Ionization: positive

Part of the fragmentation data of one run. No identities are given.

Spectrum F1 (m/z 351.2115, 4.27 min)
# ProductMz;RelativeIntensity
93.0714;70
125.1020;49
145.0999;53
159.1137;64
202.1076;72
208.1324;66
223.1324;68
227.1707;130
233.1227;68
284.1346;59
299.1549;59
305.1825;64
321.1229;62
329.7193;51
333.2043;47
343.1572;53
349.2004;449
351.2122;1000

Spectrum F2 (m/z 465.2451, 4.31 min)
# ProductMz;RelativeIntensity
80.0243;62
123.0410;61
133.0636;56
147.1152;62
165.1073;54
167.1036;61
209.1606;62
303.1065;59
321.1384;72
337.1932;59
349.1755;74
351.1735;77
351.2087;62
383.1689;62
415.1876;61
451.2710;56
463.2314;192
465.2414;1000

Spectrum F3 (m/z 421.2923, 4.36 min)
# ProductMz;RelativeIntensity
113.0652;64
121.0364;79
151.0935;60
159.1062;62
173.0782;56
173.1326;58
219.0996;68
222.1114;56
253.1051;62
271.1648;60
273.0389;73
315.1971;68
361.2369;113
385.2259;58
385.2631;64
403.2409;92
419.2664;489
421.2914;1000

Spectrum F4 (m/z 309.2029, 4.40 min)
# ProductMz;RelativeIntensity
111.0799;72
129.0670;89
135.0807;153
137.0951;75
147.0609;72
151.1109;69
158.0596;97
179.1216;86
207.1296;75
241.1132;100
253.1029;75
263.0974;89
280.0815;100
291.1785;94
293.1522;72
307.1469;111
307.1955;192
309.2045;1000

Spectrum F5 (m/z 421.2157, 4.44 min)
# ProductMz;RelativeIntensity
121.1024;61
137.0921;57
193.0848;53
209.1513;57
225.1227;70
233.1849;72
239.1519;67
251.1361;53
271.2108;100
303.1277;55
307.1476;74
329.1423;82
397.0872;59
402.1935;63
404.2881;70
419.2408;442
419.2736;487
421.2177;1000

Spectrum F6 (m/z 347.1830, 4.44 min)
# ProductMz;RelativeIntensity
81.0710;124
97.0619;52
137.1454;72
157.1220;59
173.1302;76
189.1191;85
201.1198;74
210.1053;85
221.0937;54
226.2224;82
232.1103;52
250.1766;69
251.1804;74
311.1786;67
323.1242;54
337.1283;59
345.1661;91
347.1813;1000

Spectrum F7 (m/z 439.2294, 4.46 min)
# ProductMz;RelativeIntensity
115.0762;51
139.1130;103
156.0070;47
181.1147;83
185.1312;69
191.0822;49
195.1032;91
211.1004;67
221.1609;51
227.1229;56
228.0787;51
257.1873;54
276.1260;51
293.1780;52
436.2815;103
437.2147;105
437.2567;147
439.2326;1000

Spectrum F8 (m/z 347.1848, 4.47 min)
# ProductMz;RelativeIntensity
117.0821;28
137.1018;35
137.1286;31
143.1000;30
145.0630;31
175.1170;26
199.0976;26
223.1383;35
240.1340;28
241.1090;28
289.1424;27
310.2150;33
328.1606;27
331.2527;32
345.2030;55
345.2470;31
345.2753;71
347.1841;1000

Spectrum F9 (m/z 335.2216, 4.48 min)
# ProductMz;RelativeIntensity
85.0830;57
137.0896;53
179.0995;96
191.0663;64
226.7631;94
247.1065;64
252.1705;60
259.0523;83
265.1617;55
279.2238;55
289.1760;78
297.7899;92
317.1851;71
317.8773;62
319.2424;69
333.1713;128
333.2054;165
335.2172;1000

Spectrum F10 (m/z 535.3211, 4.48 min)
# ProductMz;RelativeIntensity
125.0945;103
133.0658;155
205.0625;114
226.1384;106
231.1212;119
279.1521;142
388.2342;116
399.2127;114
432.2568;114
461.2537;111
477.2780;181
516.3121;127
517.3201;152
532.3657;142
533.2236;163
533.2673;354
533.3091;736
535.3225;1000

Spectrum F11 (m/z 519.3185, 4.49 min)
# ProductMz;RelativeIntensity
133.0846;135
139.0814;154
159.0783;117
191.9997;143
267.1393;135
269.1913;132
270.0957;120
311.1912;180
319.1914;143
359.2053;263
373.2264;233
432.2185;117
456.1915;120
501.3122;143
516.3040;195
517.2811;790
517.3085;1000
519.3245;831

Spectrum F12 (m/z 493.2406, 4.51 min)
# ProductMz;RelativeIntensity
125.0912;102
135.0769;110
135.1123;146
179.1034;110
225.1153;102
227.1335;99
249.1127;256
259.0849;107
263.1690;102
305.1409;129
349.1171;104
403.2045;99
433.2630;96
444.3441;115
475.3304;99
490.2553;124
491.2630;357
493.2451;1000

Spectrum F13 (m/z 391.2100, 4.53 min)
# ProductMz;RelativeIntensity
123.0423;43
125.0836;40
128.0600;40
137.1331;42
149.1006;43
169.1703;40
177.0921;47
207.1709;44
210.9753;42
219.0996;50
233.1154;65
265.0746;44
353.8623;50
372.7038;52
389.1846;52
389.2313;79
389.2612;50
391.2114;1000

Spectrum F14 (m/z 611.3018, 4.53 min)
# ProductMz;RelativeIntensity
99.0450;122
121.0667;99
133.0751;96
207.0523;87
256.1396;87
259.1303;76
309.0727;103
322.1452;78
326.1398;96
335.9595;94
347.1548;76
355.1701;78
574.3961;76
594.2634;92
608.3143;101
609.3214;392
609.3613;250
611.3032;1000

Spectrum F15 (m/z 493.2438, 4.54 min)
# ProductMz;RelativeIntensity
109.1033;125
125.0953;137
137.0935;233
209.0744;142
245.1404;131
246.1526;105
249.1157;113
250.1138;145
251.1280;203
253.1437;140
305.1352;134
337.1390;110
477.3175;108
490.2156;134
490.2516;108
491.2625;247
491.2993;718
493.2404;1000

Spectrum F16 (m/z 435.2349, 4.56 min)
# ProductMz;RelativeIntensity
135.0796;14
135.1161;14
197.1201;14
209.1116;24
215.1431;19
221.1103;24
227.1265;19
245.1331;14
266.2043;16
267.1281;14
322.1325;20
373.2135;14
391.2518;14
399.2494;20
415.2836;23
419.2422;14
433.2547;121
435.2354;1000

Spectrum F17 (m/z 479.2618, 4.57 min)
# ProductMz;RelativeIntensity
123.0440;18
133.1068;15
135.0811;18
167.1056;16
180.1011;17
191.1013;15
209.1287;20
215.1845;17
223.0971;16
223.1327;17
253.1472;27
293.1712;22
423.2257;15
431.1735;22
459.3088;16
476.2760;18
477.2492;80
479.2607;1000

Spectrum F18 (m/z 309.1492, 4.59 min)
# ProductMz;RelativeIntensity
133.0644;154
138.0635;91
147.0414;116
157.0649;99
162.0670;143
163.0789;84
175.0755;82
185.0950;80
207.0789;97
234.0617;87
235.0758;196
255.1073;148
261.1043;108
267.1034;118
277.1277;110
291.1907;89
307.1851;137
309.1504;1000

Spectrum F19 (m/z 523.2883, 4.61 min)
# ProductMz;RelativeIntensity
109.0626;34
125.0950;40
135.0792;39
161.0932;36
167.0716;29
174.0985;30
181.0958;29
183.1022;36
257.1829;38
265.1794;53
289.1744;30
343.2303;30
365.2218;38
490.0736;32
520.3356;167
521.2755;129
521.3425;269
523.2885;1000

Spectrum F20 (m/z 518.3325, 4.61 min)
# ProductMz;RelativeIntensity
107.0770;312
131.0793;304
133.0903;413
173.1080;290
245.1534;290
264.1647;290
317.2318;290
363.1534;326
375.1797;319
456.0290;297
461.2908;457
483.3044;1000
484.2853;348
499.2971;384
501.3056;971
502.3277;370
515.2878;660
516.2883;609

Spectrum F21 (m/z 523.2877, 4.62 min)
# ProductMz;RelativeIntensity
147.1172;44
167.0498;39
183.0989;49
195.1037;47
209.0872;47
237.1469;38
289.1762;49
309.1905;41
317.2005;41
327.1524;56
456.2140;41
470.3284;40
485.3095;47
505.3176;39
520.3344;128
521.2663;84
521.3423;333
523.2903;1000

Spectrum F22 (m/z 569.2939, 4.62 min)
# ProductMz;RelativeIntensity
184.0678;27
189.1296;42
197.1097;37
225.1616;29
237.1132;26
239.1626;39
259.1151;31
265.1859;28
359.1819;34
359.2068;42
395.1940;34
437.3316;28
479.2462;27
531.3502;35
534.3269;29
567.1577;40
567.3143;1000
569.2924;529

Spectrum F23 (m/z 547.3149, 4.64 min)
# ProductMz;RelativeIntensity
125.0937;339
189.1116;282
227.1304;454
245.1448;436
267.1588;143
315.1965;161
341.1976;246
359.1988;236
369.2278;393
387.2224;182
391.1975;154
397.2244;182
402.2124;154
509.3090;146
515.3054;171
527.3253;218
529.3004;293
545.3438;1000

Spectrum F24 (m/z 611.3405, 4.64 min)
# ProductMz;RelativeIntensity
93.0691;45
125.0589;70
227.1282;60
233.1545;46
309.2063;36
313.1003;43
325.2099;47
329.1329;40
429.3302;40
568.4058;37
573.3745;42
590.3925;37
591.2686;40
591.3439;42
608.3590;50
609.2911;93
609.3372;159
611.3418;1000

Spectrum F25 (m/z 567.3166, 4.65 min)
# ProductMz;RelativeIntensity
124.0863;75
145.0993;71
153.0829;69
177.1366;73
227.0683;66
267.1412;80
273.1700;79
289.0938;82
289.1794;69
295.1469;86
306.1755;66
385.3080;137
397.2213;69
529.3062;119
564.3558;400
565.2724;155
565.3698;393
567.3174;1000

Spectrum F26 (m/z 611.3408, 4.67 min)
# ProductMz;RelativeIntensity
81.0681;61
145.0941;66
147.0809;61
184.0725;121
238.1234;61
250.1536;61
307.1948;87
331.1781;58
335.2110;78
351.1360;60
387.2099;73
459.2485;82
504.7725;60
593.3531;60
608.3553;124
609.2935;95
609.3647;143
611.3391;1000

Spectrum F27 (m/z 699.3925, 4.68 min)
# ProductMz;RelativeIntensity
194.9926;43
263.0786;64
263.1593;43
281.1112;62
335.2253;83
351.2157;48
369.2088;54
381.2295;43
409.1723;60
416.2245;52
450.2349;46
546.3227;43
625.3388;53
696.2894;50
696.4006;79
697.3383;136
697.3815;94
699.3929;1000

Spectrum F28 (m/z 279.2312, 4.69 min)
# ProductMz;RelativeIntensity
95.0842;1000
121.0647;376
121.1022;447
122.1032;365
123.1189;577
125.0576;835
139.0744;518
147.1167;529
159.1205;506
173.1335;753
177.0929;459
180.1426;400
202.1070;459
218.1666;435
233.2297;423
247.8836;518
261.2233;894
275.0711;388

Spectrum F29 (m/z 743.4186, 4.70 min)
# ProductMz;RelativeIntensity
133.0806;75
145.0983;79
191.1100;61
253.1107;79
341.1768;98
348.1642;63
349.1579;63
361.2093;77
365.2479;73
391.2113;67
428.6901;106
447.2336;69
469.2915;69
593.3892;73
740.4371;61
741.4138;75
741.4611;94
743.4125;1000

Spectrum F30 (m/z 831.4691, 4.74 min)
# ProductMz;RelativeIntensity
139.0529;99
181.0759;93
193.0770;93
215.1139;102
244.1146;102
335.2214;93
341.9423;120
419.2685;133
439.2511;111
440.2398;96
509.3278;120
537.2553;99
539.2854;123
612.2419;108
793.4932;105
827.4963;108
828.4367;178
831.4658;1000

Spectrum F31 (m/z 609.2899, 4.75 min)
# ProductMz;RelativeIntensity
80.0210;77
191.1170;75
195.0340;79
205.0560;73
227.1132;110
283.1508;97
285.0367;77
337.2116;88
351.1777;94
385.2244;77
423.2032;167
435.2051;130
437.7944;70
571.3235;92
606.3668;141
607.3086;154
607.3447;222
609.2893;1000

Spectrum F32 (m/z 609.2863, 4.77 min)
# ProductMz;RelativeIntensity
97.1142;107
145.0711;110
147.0460;116
151.1111;113
163.0745;110
295.1555;176
311.1752;160
316.2799;188
357.2003;103
421.1753;292
443.7743;116
533.3116;129
606.3655;213
606.3958;251
607.2652;172
607.3151;157
607.3557;266
609.2841;1000

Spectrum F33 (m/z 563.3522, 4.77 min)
# ProductMz;RelativeIntensity
125.0955;311
227.1292;300
231.0528;144
245.1358;213
355.2183;174
373.2259;346
383.2933;1000
384.3039;226
387.2340;213
401.3029;144
525.3200;311
543.3179;352
544.3152;177
547.3254;147
560.3226;319
561.3030;447
561.3394;850
563.3514;913

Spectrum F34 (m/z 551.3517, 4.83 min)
# ProductMz;RelativeIntensity
138.0271;91
149.0950;113
188.1037;85
201.1290;91
237.1461;93
251.1696;107
255.0997;99
274.1159;88
275.1158;85
297.1722;113
312.2088;93
321.1530;88
471.2811;82
532.3242;88
533.3455;93
548.3533;379
549.3248;500
549.3718;1000

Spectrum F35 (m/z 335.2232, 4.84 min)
# ProductMz;RelativeIntensity
121.0368;76
124.1127;106
136.0517;119
145.0246;74
157.0982;80
185.1385;108
201.1628;84
202.1674;110
218.8694;82
223.0903;71
241.2019;80
243.2145;71
269.1862;78
271.2048;91
272.2110;76
299.1970;74
333.2039;158
335.2187;1000

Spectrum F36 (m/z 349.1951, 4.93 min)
# ProductMz;RelativeIntensity
89.0548;441
111.1186;529
141.1619;382
165.0876;515
178.1234;397
193.0777;471
213.0406;368
245.0662;426
256.1168;485
289.2256;412
290.0802;559
291.2023;515
301.1165;485
309.2143;368
318.1801;471
331.1922;456
339.1820;441
347.2086;1000

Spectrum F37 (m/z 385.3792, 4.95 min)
# ProductMz;RelativeIntensity
76.0745;14
107.0875;14
133.0557;14
193.0848;61
193.1216;16
322.3105;162
323.3117;22
338.3064;169
339.3127;48
340.3206;392
341.3251;35
365.1362;17
365.2694;13
367.3630;56
367.4088;14
383.2281;24
383.3632;383
385.3800;1000

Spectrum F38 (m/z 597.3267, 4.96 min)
# ProductMz;RelativeIntensity
153.0913;39
183.0973;43
191.1356;29
193.0815;35
227.1281;76
228.1171;45
327.1799;23
387.2245;25
409.2195;159
410.2269;23
437.2176;69
438.2121;36
494.5778;33
594.3348;51
595.2756;48
595.3446;306
595.3911;106
597.3277;1000

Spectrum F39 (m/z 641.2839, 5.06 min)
# ProductMz;RelativeIntensity
213.1075;144
213.1918;83
227.0569;133
227.1252;154
263.0840;241
285.1077;98
301.0962;104
317.2072;83
321.2021;76
401.2180;102
409.2297;74
415.2483;87
425.3620;94
453.1825;417
463.2771;85
638.3881;74
639.3606;361
641.2860;1000

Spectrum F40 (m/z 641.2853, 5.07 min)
# ProductMz;RelativeIntensity
97.0657;172
189.1164;154
227.1262;298
263.0811;166
265.1449;126
294.2808;166
383.2072;130
453.1748;491
454.1846;151
471.1732;220
471.2357;135
595.3422;130
626.3335;133
638.3859;117
639.3338;238
639.3745;286
639.4138;154
641.2891;1000

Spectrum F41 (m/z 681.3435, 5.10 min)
# ProductMz;RelativeIntensity
177.1182;54
265.1599;48
267.1249;50
335.2188;152
336.2218;51
338.2334;77
379.2623;61
404.1775;68
437.2171;109
439.3228;50
481.2337;54
481.2770;48
643.4174;54
679.3229;107
679.3804;124
679.3936;156
679.4539;51
681.3465;1000

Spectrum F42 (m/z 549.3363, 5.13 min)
# ProductMz;RelativeIntensity
165.0953;88
172.9462;83
193.1168;95
227.1709;80
239.1267;80
269.2072;90
308.1516;83
315.1761;80
325.1703;80
371.2175;95
384.7170;83
390.6827;128
515.3499;83
546.3423;281
547.2811;211
547.3262;616
547.3635;741
549.3422;1000

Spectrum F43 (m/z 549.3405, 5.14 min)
# ProductMz;RelativeIntensity
89.0604;67
111.0812;66
180.0760;55
187.0892;57
189.1247;61
245.1912;62
293.2094;67
336.1513;69
336.2176;57
383.1696;61
395.2440;71
488.3085;59
513.3405;55
546.3168;124
546.3591;101
547.3113;121
547.3621;672
549.3386;1000

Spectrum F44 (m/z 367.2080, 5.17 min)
# ProductMz;RelativeIntensity
151.0305;59
164.1022;57
171.0750;68
177.1219;96
179.1467;81
207.1222;70
209.1183;131
225.1653;90
248.1451;57
268.2656;59
280.1649;68
284.1664;77
333.2112;90
338.2983;59
341.0175;85
365.1886;133
365.2394;120
367.2124;1000

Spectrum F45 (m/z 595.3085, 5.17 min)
# ProductMz;RelativeIntensity
99.0789;65
126.0940;75
239.1340;67
280.0982;73
333.2074;116
337.1822;65
407.1970;104
408.2090;67
437.1648;88
484.2551;71
568.3597;82
575.2059;73
592.3041;96
592.3381;65
592.4034;80
593.3250;541
593.3690;853
595.3033;1000

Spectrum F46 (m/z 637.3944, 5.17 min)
# ProductMz;RelativeIntensity
95.0878;68
151.1200;88
159.1089;68
173.1309;68
229.1382;99
282.0655;68
323.1662;176
333.2032;83
335.2238;77
424.3362;68
458.3281;74
476.3102;70
481.2862;115
520.2543;65
606.4872;72
635.3044;120
635.3668;494
637.3876;1000

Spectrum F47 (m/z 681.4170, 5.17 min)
# ProductMz;RelativeIntensity
123.0391;106
184.0720;300
217.0965;150
304.1821;100
353.2159;119
367.2102;303
387.2463;137
537.2042;106
575.3042;106
592.3461;112
624.3668;116
643.3887;131
678.3643;144
679.2565;106
679.3331;194
679.3741;284
679.4540;178
681.4144;1000

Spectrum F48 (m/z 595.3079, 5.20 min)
# ProductMz;RelativeIntensity
119.0895;46
163.1154;35
189.1103;57
211.0993;47
227.1189;36
331.1952;38
407.2079;90
411.2491;40
421.2357;82
423.2050;34
437.2189;38
440.2302;32
497.2373;60
515.7602;31
592.3140;56
592.3588;36
593.3315;197
595.3101;1000

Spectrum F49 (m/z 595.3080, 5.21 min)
# ProductMz;RelativeIntensity
121.1019;40
145.1027;35
211.0949;56
223.1497;37
234.1486;35
265.1424;45
389.2734;33
391.2067;32
397.2321;34
407.2095;81
411.3290;39
429.2433;34
437.1881;33
477.2254;34
477.2953;32
592.3555;54
593.3289;183
595.3094;1000

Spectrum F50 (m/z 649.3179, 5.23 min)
# ProductMz;RelativeIntensity
119.0951;48
199.0743;48
211.1289;51
227.1214;73
315.2588;55
319.2022;49
333.2032;62
335.2167;227
336.2281;73
337.1817;90
337.2333;110
423.2072;61
449.3138;56
646.3307;109
646.4108;54
647.3505;171
647.4129;162
649.3160;1000

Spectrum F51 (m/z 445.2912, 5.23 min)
# ProductMz;RelativeIntensity
116.0755;142
135.1165;116
149.0501;92
177.1628;98
183.1247;104
213.1291;92
220.1197;118
279.1494;95
308.6729;217
371.2217;110
377.1992;127
409.3510;133
424.7023;95
427.2843;98
443.2393;95
443.2749;237
443.3304;228
445.2916;1000

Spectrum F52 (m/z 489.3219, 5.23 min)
# ProductMz;RelativeIntensity
107.0840;49
111.0806;43
120.0797;48
181.1243;57
209.1513;53
249.1851;44
296.1884;51
299.2068;69
377.2685;47
423.2906;48
441.3545;69
444.1472;83
455.3289;44
486.2841;44
487.2667;103
487.3055;139
487.3394;83
489.3195;1000

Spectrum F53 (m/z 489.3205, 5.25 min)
# ProductMz;RelativeIntensity
99.0433;30
159.1183;47
185.1330;45
193.1569;50
209.0778;34
219.1403;32
334.1739;32
375.2077;31
417.2335;39
453.3365;47
469.3356;36
471.3348;37
472.3113;36
473.2702;60
486.3091;36
487.2663;88
487.3036;181
489.3179;1000

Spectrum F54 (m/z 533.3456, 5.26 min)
# ProductMz;RelativeIntensity
95.0541;43
125.0996;59
137.0988;34
160.0853;40
182.0863;38
201.1173;41
209.1382;42
251.1311;38
275.1242;65
376.2209;35
387.1866;38
405.1688;38
495.5659;45
530.3226;89
531.2382;44
531.3092;84
531.3575;142
533.3448;1000

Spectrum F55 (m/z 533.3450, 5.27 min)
# ProductMz;RelativeIntensity
109.0856;18
135.0800;19
135.1190;22
143.1071;19
189.1680;18
223.1158;19
239.2343;20
273.1519;21
275.1162;18
293.2414;22
333.0797;25
400.1561;19
443.2695;22
493.2695;23
530.3466;44
531.2947;134
531.3627;197
533.3438;1000

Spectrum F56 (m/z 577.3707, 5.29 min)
# ProductMz;RelativeIntensity
91.0631;35
125.1310;48
133.0831;51
189.1079;40
193.0829;35
215.1432;42
217.0795;32
245.0661;43
333.2097;35
387.2377;57
401.2326;37
409.2251;34
415.2393;38
453.2923;42
560.3095;36
574.3547;38
575.3451;101
577.3702;1000

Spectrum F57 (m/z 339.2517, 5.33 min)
# ProductMz;RelativeIntensity
85.1024;72
96.0873;81
108.0814;148
127.1188;84
129.0659;69
133.1064;111
137.0855;90
142.0836;96
143.0871;81
157.1029;69
195.1346;75
197.0953;90
261.1983;81
294.2217;87
321.1783;84
337.1835;160
337.2322;398
339.2498;1000

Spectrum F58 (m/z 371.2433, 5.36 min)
# ProductMz;RelativeIntensity
97.0984;177
125.0959;65
133.0520;83
169.0973;77
177.0527;79
189.1077;109
207.0974;65
208.1667;60
308.2925;61
331.1548;61
331.1982;79
338.1929;69
338.3033;75
355.2401;75
367.1985;71
368.1813;61
369.2835;63
371.2475;1000

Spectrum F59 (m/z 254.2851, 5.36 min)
# ProductMz;RelativeIntensity
83.0823;95
93.0695;50
98.0468;71
107.0824;55
115.0729;61
116.0425;66
121.1011;66
125.0951;63
147.1094;82
149.1346;63
169.1245;55
191.1209;47
195.1262;47
208.1153;63
217.1936;111
235.1671;111
235.2071;129
254.2853;1000

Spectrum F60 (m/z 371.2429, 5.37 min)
# ProductMz;RelativeIntensity
100.0747;145
119.0529;125
123.0802;142
125.0998;112
153.0771;112
153.0997;89
171.1006;172
189.1112;165
205.1956;109
268.2652;274
277.2207;119
293.2159;102
333.2691;99
339.0097;165
340.1954;172
361.7052;116
369.3514;106
371.2476;1000

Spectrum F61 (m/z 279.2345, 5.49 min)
# ProductMz;RelativeIntensity
79.0545;44
81.0685;43
95.0854;43
99.0704;50
121.0211;55
122.0290;76
149.0228;1000
150.0248;220
151.0306;59
151.1042;50
167.0398;140
169.0755;55
221.1893;48
237.1867;46
245.2332;55
261.2198;50
263.1649;73
263.2091;98

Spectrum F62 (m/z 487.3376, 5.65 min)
# ProductMz;RelativeIntensity
93.0670;107
137.0951;103
147.1154;120
217.1592;171
277.0096;130
365.1473;122
383.1570;122
401.1664;364
419.1800;1000
420.1809;244
421.1709;120
424.1808;157
437.1846;390
438.1975;126
442.1946;281
460.2069;107
485.3288;109
487.3340;167

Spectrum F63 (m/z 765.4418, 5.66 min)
# ProductMz;RelativeIntensity
153.0950;107
291.2059;143
293.2085;107
305.1482;113
331.1940;100
351.2194;110
358.2053;123
395.2228;103
399.2002;147
439.3389;140
472.2357;127
479.3625;137
591.2707;103
762.4129;103
762.5421;157
763.4186;287
763.4597;220
765.4442;1000

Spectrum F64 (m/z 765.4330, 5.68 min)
# ProductMz;RelativeIntensity
209.1441;91
211.0882;122
227.1317;122
293.1398;100
317.1927;100
379.2122;97
403.2476;88
437.2052;116
468.2292;103
514.2858;91
555.3052;91
591.3428;100
599.4318;88
690.3560;112
699.4135;137
763.4027;222
763.4726;213
765.4438;1000

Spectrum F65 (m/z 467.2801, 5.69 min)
# ProductMz;RelativeIntensity
95.0868;146
109.0974;157
127.1142;114
147.1155;101
149.1292;109
171.0771;114
201.1279;104
277.0077;106
381.1968;202
383.2612;186
419.1375;98
419.1835;247
431.3197;128
449.3231;98
451.3191;218
453.3305;104
465.2837;183
467.2795;1000

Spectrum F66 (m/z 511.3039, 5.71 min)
# ProductMz;RelativeIntensity
121.0991;69
125.0940;89
175.1512;69
177.1127;93
177.1482;56
188.1060;72
199.1089;70
210.1248;59
253.0905;58
297.1642;93
361.2251;63
429.3089;85
453.3040;58
473.3709;69
475.2843;83
509.3042;161
509.7879;85
511.3036;1000

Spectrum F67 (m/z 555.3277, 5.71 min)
# ProductMz;RelativeIntensity
89.0587;59
149.0882;49
150.0994;48
155.1096;57
181.0953;86
193.1550;48
212.1447;63
227.1299;113
377.1816;55
401.3616;49
474.3358;57
537.4182;46
539.3549;56
542.3619;64
552.3536;55
553.2717;72
553.3151;160
555.3297;1000

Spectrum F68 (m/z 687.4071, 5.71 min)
# ProductMz;RelativeIntensity
81.0705;135
95.0892;99
109.1008;149
155.1406;121
209.1525;180
231.1772;110
255.1385;113
255.1561;138
326.1505;99
339.1864;93
479.3422;110
481.2947;158
483.3234;138
667.4514;144
668.4365;107
684.4111;276
685.3903;163
687.4078;1000

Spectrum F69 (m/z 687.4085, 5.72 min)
# ProductMz;RelativeIntensity
155.1103;90
184.0728;103
185.0959;121
223.1349;106
227.1404;129
229.1221;119
273.1826;98
277.1842;98
371.1581;129
393.2615;140
605.4244;127
625.3425;132
669.4046;142
671.4730;137
683.4190;98
684.4199;127
685.4124;222
687.4059;1000

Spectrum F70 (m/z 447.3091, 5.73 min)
# ProductMz;RelativeIntensity
81.0720;61
119.0838;51
127.1129;96
131.0862;46
135.0819;87
375.2580;55
383.1573;46
401.1683;129
413.2159;62
419.1741;161
420.1768;97
424.1823;67
428.7550;44
437.1939;51
443.2041;44
445.3077;149
445.3492;45
447.3075;1000

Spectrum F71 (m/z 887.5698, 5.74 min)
# ProductMz;RelativeIntensity
134.0945;22
135.1080;23
165.0962;21
189.1168;31
257.2890;19
371.1549;24
419.2841;28
466.3160;20
535.3759;22
546.2885;22
575.2823;21
606.4793;20
712.3674;26
883.5229;33
883.6194;87
884.5311;28
885.5206;36
887.5684;1000

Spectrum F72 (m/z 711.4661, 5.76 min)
# ProductMz;RelativeIntensity
153.0853;17
160.0821;15
173.1336;15
187.1055;18
191.1468;17
295.2071;15
371.1697;23
385.1752;20
419.1888;19
423.2495;19
432.1403;15
540.8014;15
680.1674;17
691.4243;20
708.4410;17
709.3357;16
709.4500;46
711.4653;1000

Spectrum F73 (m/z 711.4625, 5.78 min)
# ProductMz;RelativeIntensity
125.0535;24
161.0641;30
191.1193;31
197.1300;29
227.1264;44
243.1227;37
245.1484;27
255.0339;24
372.1629;30
385.1742;35
399.7194;28
691.3384;25
695.4051;26
707.5021;22
708.4409;28
709.4700;26
709.9149;23
711.4637;1000

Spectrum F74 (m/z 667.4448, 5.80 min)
# ProductMz;RelativeIntensity
89.0607;58
165.0523;55
201.1291;53
210.1178;60
269.1561;58
323.2256;91
346.2055;75
357.1941;82
359.2275;75
360.2335;70
525.2865;73
589.8617;56
605.3740;79
663.4186;70
664.4160;140
664.4688;63
665.4207;178
667.4360;1000
